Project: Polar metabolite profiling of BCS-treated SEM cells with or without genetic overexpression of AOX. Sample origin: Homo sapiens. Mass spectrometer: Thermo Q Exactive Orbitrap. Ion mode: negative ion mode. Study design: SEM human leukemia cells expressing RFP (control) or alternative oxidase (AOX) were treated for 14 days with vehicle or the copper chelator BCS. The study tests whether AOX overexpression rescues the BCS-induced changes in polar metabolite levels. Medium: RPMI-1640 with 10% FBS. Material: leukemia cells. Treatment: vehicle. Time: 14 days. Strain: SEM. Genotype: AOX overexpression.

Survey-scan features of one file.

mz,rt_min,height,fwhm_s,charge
235.035,6.18,1.7e5,9,-
265.148,6.18,1.0e5,10,-
782.947,6.18,1.0e5,6,-
145.003,6.18,9.7e4,12,-
156.001,6.18,8.8e4,13,-
349.014,6.18,8.7e4,6,-
231.012,6.18,8.1e4,3,-
246.019,6.20,3.2e5,41,-
781.954,6.20,1.5e5,37,-
577.003,6.20,1.4e5,27,-
271.035,6.20,1.1e5,32,-
96.009,6.20,1.1e5,7,-
124.018,6.20,1.0e5,9,-
90.750,6.20,8.3e4,37,-
142.014,6.23,1.2e5,10,-
350.004,6.23,1.2e5,34,-
802.934,6.23,9.2e4,6,-
333.019,6.23,8.7e4,7,-
352.015,6.25,5.9e5,64,-
169.087,6.25,1.4e5,59,-
194.991,6.25,1.0e5,6,-
199.010,6.25,9.6e4,6,-
288.041,6.25,8.0e4,12,-
76.970,6.25,7.5e4,12,-
139.998,6.25,7.4e4,16,-
86.025,6.25,7.1e4,7,-
337.022,6.28,3.2e5,67,-
338.015,6.28,3.2e5,67,-
161.036,6.28,2.0e5,46,-
247.011,6.28,1.8e5,30,-
563.007,6.28,1.8e5,25,-
407.062,6.28,7.5e4,7,-
144.111,6.28,7.3e4,7,-
198.059,6.28,6.8e4,9,-
80.891,6.28,6.6e4,10,-
313.004,6.28,6.5e4,8,-
557.023,6.30,3.3e5,13,-
274.988,6.30,1.2e5,9,-
158.127,6.30,1.4e5,66,-
119.035,6.30,1.1e5,12,-
154.981,6.30,9.9e4,10,-
227.005,6.30,8.2e4,6,-
297.153,6.30,8.2e4,9,-
111.020,6.30,8.1e4,9,-
363.174,6.30,6.9e4,15,-
362.946,6.32,1.6e5,45,-
362.955,6.32,1.3e5,33,-
334.975,6.32,8.7e4,15,-
108.003,6.33,2.2e5,12,-
213.186,6.33,9.3e4,21,-
275.044,6.35,1.1e5,39,-
277.009,6.35,1.3e6,62,-
217.020,6.35,8.8e5,58,-
197.977,6.35,1.7e5,12,-
137.024,6.35,9.9e4,19,-
274.892,6.35,8.5e4,12,-
802.932,6.35,8.4e4,12,-
197.913,6.35,8.2e4,22,-
233.015,6.35,7.2e4,3,-
185.112,6.35,6.9e4,6,-
728.995,6.38,8.6e5,42,-
203.083,6.38,4.5e5,16,-
316.040,6.38,3.3e5,52,-
148.044,6.38,2.6e5,21,-
144.002,6.38,2.4e5,19,-
362.969,6.38,2.1e5,36,-
460.900,6.38,1.2e5,65,-
394.757,6.38,1.0e5,12,-
216.030,6.38,1.0e5,19,-
80.891,6.38,9.5e4,6,-
362.811,6.38,8.4e4,15,-
220.007,6.38,7.6e4,21,-
203.017,6.38,7.4e4,15,-
87.009,6.40,9.0e5,6,-
233.155,6.40,3.0e5,138,-
80.780,6.40,2.9e5,28,-
729.997,6.40,2.9e5,36,-
142.014,6.40,9.4e4,10,-
367.991,6.40,7.5e4,25,-
247.026,6.40,7.3e4,4,-
134.025,6.40,7.1e4,9,-
143.108,6.43,9.1e5,19,-
154.058,6.43,6.0e5,19,-
699.021,6.43,1.7e5,25,-
363.012,6.43,1.5e5,9,-
209.003,6.43,1.4e5,40,-
749.983,6.43,1.3e5,33,-
394.912,6.45,5.1e5,4,-
395.007,6.45,3.1e5,4,-
275.980,6.45,2.5e5,3,-
303.975,6.45,1.9e5,3,-
425.004,6.45,1.7e5,5,-
277.944,6.45,1.1e5,4,-
406.045,6.45,1.0e5,3,-
363.068,6.45,6.8e4,9,-
229.986,6.45,1.0e6,3,-
273.976,6.45,1.5e5,3,-
185.082,6.45,1.2e5,18,-
201.113,6.45,8.3e4,6,-
248.002,6.45,8.2e4,24,-
245.039,6.45,7.6e4,9,-
211.010,6.45,7.5e4,6,-
233.015,6.45,7.4e4,13,-
289.029,6.45,6.2e4,6,-
748.981,6.48,3.5e5,34,-
187.022,6.48,2.9e5,46,-
123.009,6.48,2.6e5,51,-
127.040,6.48,7.5e4,15,-
96.009,6.48,7.1e4,9,-
213.149,6.48,7.1e4,7,-
269.212,6.48,6.5e4,26,-
440.970,6.48,6.5e4,9,-
436.046,6.48,6.4e4,3,-
185.155,6.50,1.6e5,24,-
213.186,6.50,1.2e5,44,-
721.001,6.50,1.0e5,10,-
170.009,6.50,1.0e5,7,-
127.076,6.50,9.7e4,19,-
750.980,6.50,9.1e4,16,-
339.200,6.50,8.8e4,36,-
80.891,6.50,8.1e4,6,-
363.179,6.50,7.9e4,13,-
260.992,6.52,1.1e6,4,1
276.987,6.52,5.0e5,4,1
398.960,6.52,3.9e5,9,-
261.980,6.52,2.8e5,6,-
588.991,6.52,1.3e5,7,-
274.058,6.52,8.3e4,4,-
229.987,6.53,8.2e5,4,-
350.977,6.53,7.2e5,3,1
273.976,6.53,3.6e5,3,-
275.980,6.53,3.4e5,4,-
303.975,6.53,3.4e5,4,-
220.179,6.53,2.6e5,6,-
157.087,6.53,2.0e5,38,-
232.974,6.53,9.6e4,4,-
231.991,6.53,8.9e4,4,-
250.145,6.53,7.8e4,5,-
375.039,6.55,1.8e5,3,-
233.982,6.55,1.1e5,6,-
428.935,6.55,6.8e4,4,-
236.005,6.55,3.1e5,51,-
108.004,6.55,2.2e5,19,-
116.983,6.55,1.1e5,13,-
255.019,6.55,9.6e4,12,-
275.136,6.55,9.2e4,6,-
173.082,6.55,9.0e4,22,-
407.062,6.55,8.9e4,20,-
131.071,6.55,8.5e4,44,-
385.978,6.55,8.5e4,12,-
313.004,6.55,6.7e4,6,-
402.061,6.55,6.2e4,13,-
87.009,6.58,7.8e5,9,-
115.040,6.58,3.2e5,137,-
554.008,6.58,2.4e5,25,-
153.989,6.58,7.8e4,9,-
384.975,6.59,3.2e5,48,-
334.975,6.59,8.1e4,35,-
553.003,6.60,1.0e6,33,-
254.015,6.60,9.8e5,60,-
425.988,6.60,3.1e5,22,-
334.996,6.60,1.4e5,36,-
561.988,6.60,1.2e5,24,-
80.891,6.60,8.3e4,8,-
129.030,6.60,8.2e4,35,-
363.173,6.60,7.6e4,5,-
288.034,6.60,7.5e4,4,-
216.030,6.60,7.0e4,15,-
335.059,6.62,8.2e4,29,-
335.038,6.63,1.2e5,18,-
152.035,6.63,7.5e4,17,-
118.030,6.63,7.2e4,9,-
122.033,6.63,6.8e4,24,-
351.959,6.63,6.2e4,5,-
229.986,6.65,1.2e6,3,-
112.988,6.65,1.0e6,5,-
350.975,6.65,6.8e5,3,-
792.941,6.65,3.7e5,9,-
303.975,6.65,1.9e5,3,-
275.980,6.65,1.7e5,3,-
330.047,6.65,1.7e5,5,-
273.976,6.65,1.7e5,3,-
154.985,6.65,1.2e5,5,-
398.968,6.65,1.1e5,11,-
172.142,6.65,8.6e4,8,-
309.985,6.65,6.6e4,5,-
764.954,6.65,6.5e4,8,-
87.009,6.68,6.8e5,6,-
110.025,6.68,1.8e5,131,-
151.994,6.68,1.1e5,30,-
141.092,6.68,8.3e4,16,-
223.028,6.68,6.4e4,11,-
143.108,6.70,9.4e5,36,-
802.932,6.70,7.9e4,20,-
322.980,6.70,7.1e4,8,-
721.002,6.73,1.0e5,17,-
400.948,6.73,6.7e4,6,-
362.955,6.75,8.0e4,9,-
121.029,6.75,8.6e5,58,-
146.025,6.75,1.1e5,54,-
134.046,6.75,8.3e4,18,-
153.990,6.75,7.5e4,20,-
335.050,6.77,7.0e4,27,-
205.035,6.78,6.7e4,14,-
159.015,6.80,6.5e4,17,-
150.042,6.83,9.2e4,14,-
255.019,6.83,7.8e4,25,-
121.029,6.85,9.2e5,9,-
122.025,6.85,2.3e5,79,-
792.939,6.88,1.3e6,6,-
229.986,6.88,8.6e5,3,-
260.992,6.88,8.3e5,3,1
276.987,6.88,5.9e5,3,-
586.992,6.88,5.3e5,3,1
812.923,6.88,4.2e5,6,-
350.976,6.88,3.6e5,3,-
98.743,6.88,2.4e5,6,-
584.976,6.88,2.2e5,4,1
273.999,6.88,2.0e5,3,-
625.951,6.88,1.5e5,3,1
261.981,6.88,1.3e5,5,-
185.082,6.88,1.2e5,41,-
426.070,6.88,1.2e5,6,-
172.958,6.88,1.0e5,8,-
277.943,6.88,8.6e4,5,-
185.969,6.88,7.8e4,5,-
112.988,6.90,8.8e5,6,-
118.041,6.90,9.4e4,97,-
87.009,6.93,7.2e5,9,-
394.986,6.93,1.1e5,9,-
131.023,6.93,7.9e4,27,-
208.986,6.98,8.3e4,33,-
356.999,7.01,2.1e5,30,-
197.996,7.01,8.8e4,9,-
405.028,7.03,6.4e4,18,-
111.009,7.03,1.4e6,14,-
112.988,7.03,7.9e5,14,-
509.033,7.03,1.2e5,22,-
87.009,7.06,7.2e5,8,-
549.025,7.06,7.1e4,20,-
141.092,7.06,6.7e4,15,-
181.012,7.06,6.5e4,20,-
364.052,7.08,1.8e5,17,-
366.040,7.08,1.4e5,26,1
122.085,7.08,3.5e5,6,-
228.993,7.08,1.2e5,17,-
175.013,7.08,1.0e5,20,-
185.118,7.08,9.8e4,45,-
138.986,7.11,7.2e5,6,-
229.986,7.11,5.0e5,3,-
260.992,7.11,3.7e5,3,1
350.975,7.11,2.8e5,3,-
812.923,7.11,2.2e5,5,-
586.992,7.11,1.7e5,3,-
276.987,7.11,1.7e5,3,-
141.017,7.11,1.3e5,15,-
394.759,7.11,1.3e5,4,-
98.743,7.11,1.1e5,5,-
144.111,7.11,1.0e5,39,-
625.951,7.11,8.3e4,4,-
608.975,7.11,7.8e4,26,-
183.103,7.11,7.0e4,17,-
365.036,7.13,1.0e6,19,-
201.025,7.13,5.5e5,21,-
100.004,7.13,1.2e5,29,-
355.052,7.15,3.8e5,8,1
337.041,7.15,1.2e5,9,-
320.062,7.16,8.7e5,4,1
302.052,7.16,6.1e5,6,1
189.004,7.16,5.4e5,36,-
319.078,7.16,6.9e4,6,-
382.965,7.18,2.5e5,33,-
338.073,7.18,9.9e4,3,-
119.035,7.18,9.5e5,5,-
108.003,7.18,1.7e5,7,-
139.999,7.18,9.7e4,7,-
137.024,7.18,9.3e4,35,-
342.984,7.18,8.8e4,9,-
199.098,7.18,8.6e4,23,-
187.061,7.18,7.6e4,8,-
323.062,7.20,2.9e5,14,-
333.046,7.20,1.2e5,10,-
555.003,7.20,1.1e5,5,-
533.984,7.20,1.1e5,9,-
595.974,7.20,9.5e4,6,-
121.029,7.21,9.5e5,63,-
378.988,7.21,7.6e5,9,1
752.977,7.21,7.2e5,9,1
730.992,7.21,6.7e5,7,-
177.040,7.21,6.5e5,74,-
142.015,7.21,6.0e5,12,-
291.008,7.21,5.6e5,9,-
340.991,7.21,4.3e5,6,1
231.051,7.21,4.2e5,12,-
141.019,7.21,4.0e5,12,-
386.972,7.21,3.9e5,8,-
260.992,7.21,3.1e5,3,-
557.019,7.21,2.9e5,9,1
171.066,7.21,2.7e5,15,-
774.961,7.21,2.5e5,9,-
782.950,7.21,2.4e5,6,-
744.988,7.21,2.4e5,7,-
91.249,7.21,2.4e5,10,-
368.984,7.21,2.2e5,10,-
732.990,7.21,2.0e5,6,-
381.969,7.21,1.9e5,8,-
207.051,7.21,1.8e5,51,-
153.991,7.21,1.7e5,6,-
201.982,7.21,1.7e5,9,-
351.960,7.21,1.7e5,6,-
167.000,7.21,1.6e5,9,-
293.051,7.21,1.5e5,10,-
189.040,7.21,1.5e5,12,-
201.113,7.21,1.4e5,10,-
439.045,7.21,1.4e5,7,-
134.049,7.21,1.3e5,9,-
273.072,7.21,1.2e5,12,-
505.002,7.21,1.1e5,9,-
127.076,7.21,1.0e5,32,-
149.045,7.21,9.9e4,7,-
154.996,7.21,9.3e4,6,-
291.036,7.21,8.7e4,10,-
241.035,7.21,8.5e4,9,-
389.052,7.21,8.5e4,9,-
74.025,7.21,8.1e4,9,-
247.046,7.21,7.9e4,10,-
135.045,7.21,7.3e4,29,-
367.989,7.23,1.4e6,9,1
116.072,7.23,1.2e6,13,-
120.999,7.23,8.9e5,10,-
565.005,7.23,4.1e5,7,1
122.007,7.23,3.1e5,10,-
493.063,7.23,2.9e5,9,-
731.994,7.23,2.5e5,7,-
116.035,7.23,2.4e5,12,-
319.048,7.23,2.3e5,7,-
363.038,7.23,2.3e5,8,-
143.071,7.23,2.0e5,120,-
187.025,7.23,1.8e5,10,-
373.022,7.23,1.6e5,15,-
372.971,7.23,1.6e5,85,-
344.040,7.23,1.4e5,7,-
256.046,7.23,1.3e5,10,-
130.039,7.23,1.3e5,9,-
389.016,7.23,1.3e5,7,-
167.993,7.23,1.2e5,9,-
147.049,7.23,1.1e5,7,-
159.030,7.23,1.0e5,18,-
288.975,7.23,1.0e5,10,-
163.061,7.23,9.7e4,9,-
103.040,7.23,8.9e4,89,-
229.958,7.23,8.9e4,9,-
387.976,7.23,8.7e4,6,-
345.024,7.23,8.3e4,4,-
580.004,7.23,8.1e4,10,-
492.067,7.23,7.3e4,7,-
130.051,7.23,6.3e4,11,-
364.943,7.25,4.1e5,9,1
364.954,7.25,2.7e5,9,-
275.041,7.25,1.1e5,9,-
307.003,7.25,9.0e4,6,-
122.085,7.26,1.2e6,13,-
153.067,7.26,4.0e5,10,-
519.966,7.26,4.0e5,9,-
71.014,7.26,3.2e5,20,-
280.068,7.26,2.8e5,9,-
365.022,7.26,2.7e5,10,-
126.020,7.26,2.4e5,10,-
520.958,7.26,2.3e5,9,1
274.480,7.26,1.9e5,4,-
153.992,7.26,1.8e5,6,-
318.932,7.26,1.7e5,9,-
485.077,7.26,1.4e5,9,-
564.009,7.26,1.2e5,7,-
151.051,7.26,1.2e5,10,-
125.002,7.26,1.0e5,9,-
296.476,7.26,9.7e4,11,-
109.041,7.26,9.3e4,18,-
143.035,7.26,7.8e4,59,-
549.969,7.26,7.7e4,9,-
422.062,7.26,7.2e4,10,-
123.056,7.26,7.0e4,7,-
229.083,7.26,6.2e4,9,-
593.959,7.28,5.7e5,9,1
294.993,7.28,2.7e5,14,-
365.053,7.28,1.6e5,9,-
571.016,7.28,1.3e5,9,-
385.088,7.28,7.6e4,9,-
380.986,7.28,1.1e6,24,-
175.025,7.28,1.1e6,10,-
586.992,7.28,9.1e5,3,-
152.996,7.28,7.1e5,9,-
229.986,7.28,6.6e5,3,-
150.002,7.28,5.8e5,9,-
197.030,7.28,4.0e5,7,-
245.039,7.28,4.0e5,9,1
228.012,7.28,3.8e5,2,-
115.004,7.28,3.6e5,12,-
260.993,7.28,3.5e5,3,-
275.979,7.28,3.5e5,9,-
